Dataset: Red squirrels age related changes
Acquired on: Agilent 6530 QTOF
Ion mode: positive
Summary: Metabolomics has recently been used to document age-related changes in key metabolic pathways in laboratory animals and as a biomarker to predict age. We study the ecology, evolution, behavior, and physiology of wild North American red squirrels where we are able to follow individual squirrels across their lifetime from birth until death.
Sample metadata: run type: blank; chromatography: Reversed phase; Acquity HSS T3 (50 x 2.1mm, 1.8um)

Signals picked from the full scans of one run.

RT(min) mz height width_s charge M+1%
27.40 898.727 4.9e3 3 - -
27.40 918.738 4.4e3 22 - -
27.42 696.594 3.5e3 6 - -
27.43 167.011 5.9e3 29 - -
27.44 834.681 1.3e4 7 1 60
27.44 917.730 6.9e3 27 - -
27.44 138.972 3.8e3 29 - -
27.45 813.685 4.8e3 21 1 49
27.45 812.691 4.4e3 7 - -
27.46 182.971 5.2e3 22 - -
27.46 891.741 3.2e3 6 - -
27.47 173.962 6.4e3 29 - -
27.47 696.599 3.1e3 15 - -
27.48 734.645 4.5e3 29 - -
27.49 141.959 1.2e4 29 - -
27.49 169.984 6.0e3 29 - -
27.50 367.337 4.9e3 22 - -
27.51 710.646 4.6e3 21 - -
27.52 369.353 2.1e4 28 1 32
27.52 631.530 5.4e3 8 1 45
27.52 176.953 4.9e3 29 - -
27.54 669.551 9.2e3 11 1 47
27.54 852.689 7.2e3 12 - -
27.56 878.738 3.6e3 9 - -
27.57 727.564 7.2e3 18 1 59
27.57 900.770 3.3e3 6 - -
27.58 604.600 6.4e3 8 1 50
27.58 853.702 5.2e3 16 - -
27.59 644.596 1.8e4 8 1 42
27.59 622.615 1.0e4 8 1 47
27.59 174.958 7.2e3 29 - -
27.60 182.969 5.0e3 5 - -
27.61 899.766 4.9e3 5 - -
27.62 895.737 4.7e3 29 1 59
27.62 956.778 3.3e3 29 - -
27.62 911.738 3.3e3 29 - -
27.64 828.704 3.8e3 10 1 57
27.64 956.049 6.0e3 3 - -
27.64 928.054 3.4e3 4 - -
27.64 866.973 3.3e3 17 - -
27.65 885.662 3.4e3 4 - -
27.67 901.749 3.5e3 6 - -
27.67 924.788 3.4e3 3 - -
27.67 918.748 3.2e3 7 - -
27.68 944.749 4.0e3 29 - -
27.68 901.763 3.3e3 4 - -
27.69 815.703 1.6e4 5 - -
27.69 953.762 1.2e4 27 1 65
27.69 906.763 1.1e4 10 - -
27.69 898.779 8.2e3 14 - -
27.69 921.746 5.1e3 33 - -
27.69 880.745 5.1e3 29 - -
27.69 900.784 3.8e3 5 - -
27.69 902.784 3.8e3 3 - -
27.71 917.993 5.5e3 3 - -
27.71 945.030 4.6e3 30 - -
27.71 878.997 3.1e3 12 - -
27.72 865.969 4.6e3 14 - -
27.72 895.992 4.0e3 10 1 67
27.73 644.761 6.4e3 6 1 46
27.74 883.013 2.0e4 41 - -
27.74 669.730 3.8e3 12 - -
27.74 622.773 3.7e3 6 1 50
27.75 695.761 3.9e3 12 - -
27.75 673.764 3.3e3 12 - -
27.76 902.011 3.4e3 5 - -
27.78 915.989 4.2e3 29 - -
27.79 671.766 2.1e4 9 1 40
27.79 648.797 1.2e4 7 1 49
27.79 630.780 6.5e3 7 1 46
27.79 918.003 5.4e3 45 - -
27.80 903.053 4.0e3 15 - -
27.80 976.030 3.3e3 31 - -
27.82 803.917 3.3e3 9 1 54
27.83 898.008 3.9e3 6 - -
27.84 955.045 9.7e3 52 - -
27.84 957.057 3.6e3 15 - -
27.85 685.736 3.4e3 39 - -
27.87 925.052 3.3e3 20 - -
27.88 900.037 7.8e3 14 - -
27.88 727.760 4.4e3 11 1 57
27.89 919.007 3.5e3 20 - -
27.89 898.000 4.4e3 13 - -
27.90 182.987 5.1e3 112 - -
27.93 938.004 3.2e3 6 - -
27.94 427.418 1.3e4 10 2 50
27.95 911.905 4.8e3 3 - -
27.96 910.889 7.0e3 7 - -
27.97 895.942 5.1e3 4 1 69
27.97 897.976 4.2e3 4 - -
27.97 903.039 3.1e3 3 - -
28.01 897.991 4.8e3 3 - -
28.01 910.029 3.9e3 10 - -
28.04 619.685 2.2e4 7 1 41
28.06 928.069 4.8e3 53 - -
28.07 143.036 5.2e3 79 - -
28.12 182.988 4.5e3 7 - -
28.14 670.787 1.3e4 8 - -
28.14 671.772 1.3e4 4 - -
28.15 648.795 9.6e3 8 1 48
28.15 630.781 5.0e3 8 1 43
28.18 885.932 6.4e3 54 - -
28.19 878.965 4.2e3 21 - -
28.20 710.834 6.1e3 23 - -
28.21 876.963 5.9e3 8 1 79
28.21 711.827 3.9e3 18 - -
28.22 876.948 6.8e3 10 - -
28.23 900.041 8.6e3 56 - -
28.24 367.407 4.1e3 19 1 29
28.26 701.736 7.0e3 22 - -
28.28 899.040 1.4e4 71 - -
28.29 633.670 6.9e3 9 1 49
28.29 886.932 4.5e3 52 - -
28.29 903.039 4.7e3 3 - -
28.31 939.034 3.4e3 55 - -
28.32 702.739 3.7e3 24 - -
28.34 606.770 4.1e3 6 1 43
28.35 903.014 6.0e3 5 - -
28.39 933.042 3.4e3 77 - -
28.44 938.020 4.8e3 62 - -
28.45 605.702 5.0e3 9 - -
28.47 852.928 1.2e4 11 1 61
28.47 945.031 3.4e3 15 - -
28.48 925.053 3.6e3 92 - -
28.48 875.958 3.0e3 5 - -
28.49 658.783 1.1e4 9 1 53
28.49 618.775 5.6e3 8 1 40
28.50 636.792 8.3e3 9 1 48
28.54 927.073 7.2e3 63 - -
28.56 829.946 1.1e4 11 1 57
28.67 928.051 4.4e3 16 - -
28.71 659.697 5.2e3 11 1 44
28.74 817.938 3.0e3 10 1 50
28.79 856.982 3.9e3 64 - -
28.80 854.943 5.4e3 14 - -
28.81 927.042 6.1e3 5 - -
28.83 855.976 6.9e3 62 - -
28.83 945.038 3.2e3 20 - -
28.84 916.058 3.3e3 27 - -
28.85 934.018 3.7e3 53 - -
28.86 945.035 3.4e3 37 - -
28.92 915.066 4.7e3 108 - -
28.94 901.057 2.0e4 95 - -
28.94 829.946 6.5e3 12 1 61
28.96 950.010 8.3e3 69 1 69
29.13 894.986 5.5e3 59 - -
29.19 143.037 3.2e3 12 - -
29.42 685.725 6.9e3 26 1 50
29.42 958.051 3.1e3 45 - -
29.46 703.747 6.5e3 12 - -
29.49 704.752 3.1e3 12 1 36
29.49 934.021 3.6e3 27 - -
29.54 674.790 5.5e3 4 1 22
29.56 632.792 1.9e4 9 1 46
29.59 876.985 3.2e3 13 - -
29.64 717.787 8.8e3 23 - -
29.72 674.759 3.5e3 8 - -
29.76 819.871 3.9e3 26 - -
29.80 662.709 7.4e3 11 1 31
29.83 661.705 1.5e4 11 - -
